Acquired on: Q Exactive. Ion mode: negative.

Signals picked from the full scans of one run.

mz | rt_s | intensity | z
278.016 | 720 | 4.9e4 | -
157.087 | 720 | 4.8e4 | -
633.131 | 721 | 4.3e5 | 1
381.049 | 721 | 5.7e5 | 1
265.020 | 721 | 4.5e5 | -
209.976 | 721 | 3.2e5 | -
233.011 | 721 | 2.9e5 | -
273.006 | 721 | 2.7e5 | -
304.000 | 721 | 2.2e5 | -
258.062 | 721 | 2.2e5 | -
408.060 | 721 | 1.9e5 | 1
588.077 | 721 | 1.8e5 | 1
88.965 | 721 | 1.6e5 | -
380.053 | 721 | 1.5e5 | -
306.016 | 721 | 1.4e5 | -
132.995 | 721 | 1.4e5 | -
299.917 | 721 | 1.1e5 | 1
290.948 | 721 | 1.0e5 | -
302.053 | 721 | 9.5e4 | -
269.943 | 721 | 8.4e4 | -
426.023 | 721 | 8.3e4 | -
289.001 | 721 | 7.5e4 | -
171.140 | 721 | 7.1e4 | -
668.069 | 721 | 6.3e4 | -
351.048 | 721 | 6.1e4 | -
276.073 | 721 | 6.1e4 | -
232.015 | 721 | 5.9e4 | -
160.025 | 721 | 5.1e4 | -
300.914 | 721 | 4.7e4 | -
131.999 | 721 | 4.5e4 | -
201.052 | 721 | 4.4e4 | -
270.939 | 722 | 2.6e5 | -
90.992 | 723 | 2.4e5 | -
88.991 | 723 | 2.3e5 | -
110.970 | 723 | 1.5e5 | -
88.985 | 723 | 1.4e5 | -
113.025 | 723 | 1.2e5 | -
89.011 | 723 | 9.1e4 | -
204.980 | 723 | 8.7e4 | -
186.965 | 723 | 8.0e4 | -
134.988 | 723 | 7.1e4 | -
211.972 | 723 | 5.5e4 | -
376.895 | 723 | 5.1e4 | -
203.020 | 723 | 4.8e4 | -
323.007 | 723 | 4.7e4 | -
288.950 | 724 | 6.1e5 | -
200.966 | 724 | 1.5e5 | -
554.125 | 724 | 1.1e5 | -
558.040 | 724 | 9.8e4 | 2
864.124 | 724 | 6.6e4 | -
175.018 | 724 | 5.2e4 | -
594.927 | 726 | 2.7e5 | 1
281.016 | 726 | 2.2e5 | -
287.954 | 726 | 1.5e5 | -
275.018 | 726 | 1.4e5 | -
366.928 | 726 | 1.0e5 | -
348.917 | 726 | 7.5e4 | -
289.950 | 726 | 7.2e4 | -
135.036 | 726 | 7.0e4 | -
269.015 | 726 | 6.9e4 | -
238.979 | 726 | 5.2e4 | -
135.072 | 726 | 4.7e4 | -
252.961 | 727 | 1.3e5 | -
616.910 | 727 | 5.7e4 | -
400.985 | 727 | 4.5e4 | -
204.999 | 729 | 4.4e5 | 1
71.014 | 729 | 2.9e5 | -
390.982 | 729 | 1.4e5 | -
261.073 | 729 | 1.3e5 | -
158.925 | 729 | 8.4e4 | -
709.120 | 729 | 7.8e4 | -
129.092 | 729 | 4.9e4 | -
128.036 | 730 | 5.6e5 | -
402.996 | 730 | 4.4e5 | 1
339.056 | 730 | 2.7e5 | -
493.947 | 730 | 1.8e5 | 2
78.959 | 730 | 1.4e5 | -
247.058 | 730 | 1.1e5 | -
303.036 | 730 | 4.9e4 | -
125.036 | 730 | 4.6e4 | -
336.051 | 731 | 8.4e4 | -
302.967 | 731 | 4.6e4 | -
217.036 | 732 | 1.0e5 | -
392.904 | 732 | 9.5e4 | 1
138.971 | 732 | 8.3e4 | -
304.983 | 733 | 6.3e5 | 1
564.954 | 733 | 6.5e4 | 1
408.048 | 733 | 5.0e5 | -
407.028 | 733 | 3.7e5 | -
390.037 | 733 | 3.2e5 | -
194.928 | 733 | 2.0e5 | -
442.018 | 733 | 1.8e5 | -
111.020 | 733 | 1.3e5 | -
200.057 | 733 | 1.2e5 | -
118.942 | 733 | 7.7e4 | -
422.040 | 733 | 6.7e4 | -
463.005 | 733 | 5.8e4 | -
126.020 | 733 | 5.3e4 | -
395.029 | 733 | 5.1e4 | -
174.938 | 733 | 4.7e4 | -
288.988 | 733 | 4.5e4 | -
293.052 | 734 | 1.2e5 | -
272.993 | 734 | 5.4e4 | -
174.041 | 735 | 1.3e5 | -
602.913 | 735 | 6.2e4 | -
602.901 | 735 | 5.5e4 | -
562.986 | 735 | 5.4e4 | -
98.956 | 735 | 4.9e4 | -
216.910 | 735 | 4.8e4 | -
406.032 | 736 | 7.9e4 | -
526.912 | 736 | 7.4e4 | 1
438.035 | 736 | 5.9e4 | 1
168.991 | 736 | 5.0e4 | -
365.037 | 738 | 2.8e5 | 1
415.957 | 738 | 7.9e4 | -
436.942 | 738 | 4.8e4 | -
76.970 | 739 | 1.9e5 | -
290.968 | 739 | 1.6e5 | -
191.088 | 741 | 1.4e5 | -
375.039 | 741 | 1.1e5 | 1
371.975 | 741 | 1.1e5 | -
191.009 | 741 | 1.1e5 | -
351.057 | 741 | 6.2e4 | -
259.010 | 741 | 5.6e4 | -
293.998 | 742 | 1.6e5 | -
294.994 | 743 | 6.7e5 | 1
87.009 | 743 | 5.4e5 | 1
372.972 | 743 | 4.1e5 | 1
212.990 | 743 | 2.4e5 | -
414.972 | 743 | 2.1e5 | -
190.950 | 744 | 1.5e5 | -
191.091 | 744 | 1.0e5 | -
217.017 | 744 | 8.5e4 | -
191.032 | 744 | 7.8e4 | -
360.972 | 744 | 6.8e4 | -
213.002 | 744 | 6.7e4 | -
191.027 | 746 | 1.7e5 | -
450.949 | 746 | 5.3e4 | -
582.007 | 746 | 4.6e4 | -
191.006 | 746 | 4.5e4 | -
482.980 | 747 | 2.3e5 | 1
402.012 | 747 | 1.5e5 | -
604.072 | 747 | 1.6e5 | -
112.012 | 747 | 1.4e5 | -
252.469 | 747 | 9.7e4 | 2
493.454 | 747 | 5.8e4 | 2
503.946 | 749 | 4.1e5 | 1
91.022 | 749 | 1.5e5 | -
354.062 | 749 | 6.8e4 | -
492.962 | 749 | 4.5e4 | -
251.971 | 750 | 1.4e5 | -
521.958 | 750 | 4.5e4 | -
205.036 | 750 | 1.2e5 | -
369.000 | 750 | 7.2e4 | -
525.927 | 750 | 5.3e4 | -
128.036 | 752 | 5.3e5 | -
233.155 | 752 | 4.6e4 | -
142.999 | 753 | 2.6e5 | -
344.979 | 753 | 4.8e4 | -
134.048 | 755 | 6.1e4 | -
333.047 | 758 | 1.7e5 | 1
277.057 | 758 | 4.5e4 | -
360.058 | 758 | 3.7e5 | 1
363.039 | 758 | 2.6e5 | 1
186.041 | 758 | 2.3e5 | -
380.053 | 758 | 1.6e5 | -
337.042 | 758 | 1.6e5 | -
268.992 | 758 | 7.8e4 | -
362.042 | 759 | 5.9e4 | -
197.007 | 759 | 1.0e5 | -
78.959 | 759 | 6.0e4 | -
286.069 | 759 | 5.5e4 | -
175.034 | 759 | 5.5e4 | -
191.089 | 759 | 4.7e4 | -
263.041 | 761 | 7.2e4 | -
304.079 | 763 | 2.8e5 | 1
177.029 | 763 | 1.2e5 | -
191.013 | 763 | 7.2e4 | -
346.079 | 763 | 6.8e4 | 1
318.084 | 763 | 6.4e4 | -
175.019 | 763 | 6.1e4 | -
354.961 | 764 | 6.8e4 | -
291.036 | 764 | 4.7e4 | -
303.037 | 767 | 4.6e4 | -
85.030 | 767 | 6.2e5 | 1
388.946 | 767 | 1.6e5 | -
410.915 | 767 | 6.8e4 | 1
134.048 | 767 | 6.5e4 | -
349.042 | 768 | 2.5e5 | 1
128.036 | 769 | 4.6e5 | -
319.032 | 769 | 2.6e5 | 1
233.031 | 769 | 1.0e5 | -
276.984 | 769 | 7.9e4 | -
422.089 | 770 | 9.7e4 | 1
339.058 | 771 | 6.1e4 | -
461.058 | 771 | 4.8e4 | -
130.999 | 772 | 8.4e4 | -
78.959 | 772 | 4.6e4 | -
330.048 | 778 | 1.3e5 | 1
304.062 | 778 | 3.9e5 | 1
307.065 | 778 | 1.3e5 | 1
367.053 | 780 | 1.2e5 | -
344.027 | 781 | 8.8e4 | 1
117.020 | 783 | 6.3e5 | -
128.036 | 784 | 4.5e5 | -
391.053 | 784 | 1.3e5 | 1
158.994 | 784 | 5.2e4 | -
123.902 | 784 | 4.6e4 | -
524.984 | 786 | 3.6e5 | 1
546.952 | 786 | 2.5e5 | 1
337.042 | 786 | 1.4e5 | 1
272.973 | 786 | 5.1e4 | -
273.037 | 787 | 8.6e4 | -
385.063 | 787 | 6.7e4 | 1
568.935 | 787 | 4.5e4 | 1
543.952 | 790 | 3.4e5 | 1
580.033 | 790 | 5.7e4 | -
565.935 | 792 | 6.4e4 | -
271.473 | 792 | 1.3e5 | 2
545.951 | 792 | 6.6e4 | -
312.037 | 793 | 5.4e4 | -
141.020 | 794 | 7.9e4 | -
442.018 | 794 | 4.8e4 | -
579.029 | 795 | 3.4e5 | -
386.035 | 795 | 1.7e5 | 1
386.930 | 795 | 6.9e4 | -
134.048 | 798 | 5.3e4 | -
240.871 | 801 | 5.5e4 | -
350.046 | 801 | 9.0e4 | -
78.959 | 801 | 4.5e4 | -
231.015 | 803 | 6.7e4 | -
258.026 | 804 | 1.0e5 | -
127.004 | 804 | 2.6e5 | -
162.961 | 804 | 7.7e4 | -
496.989 | 804 | 6.4e4 | -
159.030 | 804 | 4.6e4 | -
101.025 | 806 | 5.9e5 | -
188.940 | 806 | 5.1e4 | -
136.965 | 811 | 8.7e4 | -
298.914 | 812 | 4.5e4 | -
347.027 | 813 | 3.5e5 | 1
128.036 | 814 | 4.0e5 | -
226.997 | 814 | 5.1e4 | -
153.113 | 815 | 1.5e5 | -
198.955 | 815 | 8.0e4 | -
145.099 | 817 | 6.7e4 | -
232.925 | 818 | 6.2e4 | -
173.958 | 818 | 4.8e4 | -
331.032 | 823 | 5.6e4 | -
537.979 | 823 | 9.8e4 | -
527.994 | 826 | 5.5e4 | -
292.978 | 827 | 8.4e4 | -
72.993 | 828 | 7.9e4 | -
279.471 | 828 | 6.2e4 | -
370.956 | 829 | 1.0e5 | 1
386.009 | 831 | 4.6e4 | -
86.025 | 832 | 7.2e4 | -
364.015 | 832 | 4.9e4 | 1
134.047 | 832 | 4.5e4 | -
364.027 | 834 | 1.9e5 | -
685.103 | 834 | 1.3e5 | 1
319.032 | 834 | 1.2e5 | -
342.034 | 834 | 7.4e4 | 1
320.048 | 834 | 7.3e4 | -
663.118 | 834 | 3.0e5 | 1
424.037 | 834 | 1.8e5 | -
170.994 | 834 | 1.8e5 | -
337.042 | 834 | 1.6e5 | 1
146.046 | 834 | 1.1e5 | -
390.982 | 834 | 6.4e4 | 1
319.911 | 834 | 5.9e4 | -
128.528 | 834 | 4.6e4 | -
128.036 | 835 | 4.8e5 | -
110.025 | 835 | 4.4e5 | 1
216.052 | 835 | 3.2e5 | 1
159.528 | 835 | 2.9e5 | 2
641.136 | 835 | 1.6e5 | 1
502.014 | 835 | 1.4e5 | 1
143.108 | 835 | 1.1e5 | -
358.019 | 835 | 9.3e4 | -
284.042 | 835 | 8.6e4 | 1
172.062 | 835 | 7.2e4 | -
115.077 | 835 | 6.9e4 | -
196.062 | 835 | 5.6e4 | -
372.972 | 835 | 5.4e4 | -
335.027 | 835 | 4.6e4 | -
317.016 | 837 | 2.1e5 | 1
423.041 | 837 | 4.6e4 | -
131.083 | 837 | 3.7e5 | -
538.140 | 837 | 5.1e4 | -
707.083 | 837 | 5.0e4 | -
134.047 | 837 | 4.6e4 | -
343.049 | 838 | 1.1e5 | -
288.476 | 838 | 6.5e4 | 2
516.158 | 840 | 7.4e4 | 1
494.175 | 840 | 6.1e4 | -
71.014 | 840 | 2.6e5 | -
555.991 | 840 | 1.7e5 | -
212.021 | 845 | 8.4e4 | -
289.021 | 846 | 2.6e5 | -
131.083 | 846 | 6.1e5 | 1
156.078 | 846 | 7.4e4 | -
134.048 | 846 | 5.5e4 | -
174.102 | 846 | 5.1e4 | -
347.217 | 848 | 6.0e4 | 1
369.199 | 849 | 1.8e5 | 1
139.026 | 849 | 5.9e4 | -
213.085 | 849 | 4.7e4 | -
379.207 | 850 | 1.2e5 | 1
195.087 | 851 | 3.4e5 | -
138.094 | 851 | 1.7e5 | -
182.110 | 851 | 4.7e4 | -
235.079 | 852 | 1.0e5 | -
178.060 | 852 | 1.1e5 | -
188.021 | 852 | 6.8e4 | -
259.010 | 852 | 6.3e4 | -
134.048 | 852 | 5.2e4 | -
205.095 | 854 | 1.2e5 | -
127.999 | 854 | 8.0e4 | -
128.036 | 858 | 3.8e5 | -
301.051 | 858 | 5.4e4 | -
128.036 | 871 | 3.8e5 | -
369.009 | 871 | 4.7e4 | -
347.027 | 872 | 3.7e5 | 1
154.999 | 872 | 2.0e5 | -
254.016 | 872 | 9.9e4 | -
117.020 | 879 | 6.1e5 | -
127.004 | 879 | 1.9e5 | -
226.997 | 879 | 6.3e4 | -
101.025 | 880 | 5.3e5 | -
559.948 | 887 | 7.2e4 | -
272.884 | 888 | 2.1e5 | -
127.004 | 888 | 1.7e5 | -
537.979 | 888 | 1.6e5 | 1
195.906 | 888 | 1.2e5 | -
350.862 | 888 | 5.5e4 | 1
273.884 | 888 | 5.2e4 | -
279.471 | 889 | 6.4e4 | -
128.036 | 891 | 3.9e5 | -
117.929 | 891 | 7.2e4 | -
173.010 | 892 | 6.3e5 | -
117.020 | 892 | 5.6e5 | -
116.929 | 892 | 5.6e5 | -
254.982 | 897 | 6.6e5 | -
134.048 | 899 | 4.6e4 | -
128.036 | 905 | 3.3e5 | -
173.010 | 908 | 6.1e5 | -
237.125 | 908 | 8.8e4 | -
258.922 | 910 | 1.1e5 | -
74.994 | 920 | 4.5e4 | -
117.020 | 927 | 5.7e5 | -
173.010 | 927 | 5.5e5 | -
101.025 | 927 | 4.8e5 | -
128.036 | 927 | 4.0e5 | -
96.970 | 927 | 2.4e5 | -
127.004 | 927 | 1.4e5 | -
254.982 | 928 | 2.5e5 | 1
76.970 | 930 | 1.7e5 | -
166.055 | 934 | 2.0e5 | -
238.892 | 936 | 5.6e4 | -
89.025 | 945 | 6.4e5 | -
173.958 | 945 | 9.5e4 | -
298.914 | 945 | 5.9e4 | -
128.036 | 947 | 3.5e5 | -
99.009 | 952 | 5.1e5 | -
101.025 | 952 | 4.5e5 | -
128.036 | 955 | 3.6e5 | -
173.010 | 956 | 4.8e5 | -
154.948 | 956 | 2.4e5 | -
156.944 | 956 | 5.2e4 | -
76.970 | 958 | 1.6e5 | -
406.904 | 958 | 9.6e4 | -
174.955 | 959 | 6.3e4 | -
135.945 | 961 | 9.0e4 | -
89.025 | 964 | 5.9e5 | -
101.025 | 964 | 4.0e5 | -
94.993 | 970 | 9.3e4 | -
117.020 | 972 | 5.5e5 | -
111.009 | 972 | 4.6e5 | -
128.036 | 973 | 3.5e5 | -
76.970 | 978 | 1.7e5 | -
140.966 | 978 | 7.8e4 | -
111.009 | 983 | 4.3e5 | -
89.025 | 984 | 6.2e5 | -
101.025 | 984 | 4.4e5 | -
96.970 | 984 | 2.3e5 | -
94.993 | 984 | 1.2e5 | -
232.925 | 992 | 1.7e5 | -
142.999 | 992 | 7.2e4 | -
101.025 | 993 | 4.4e5 | -
111.009 | 997 | 4.0e5 | -
128.036 | 997 | 3.3e5 | -
76.970 | 997 | 1.5e5 | -
101.025 | 1009 | 4.3e5 | -
96.970 | 1009 | 1.9e5 | -
128.036 | 1011 | 3.2e5 | -
147.030 | 1014 | 4.2e5 | -
94.993 | 1014 | 1.3e5 | -
74.994 | 1014 | 4.6e4 | -
314.887 | 1015 | 7.1e4 | -
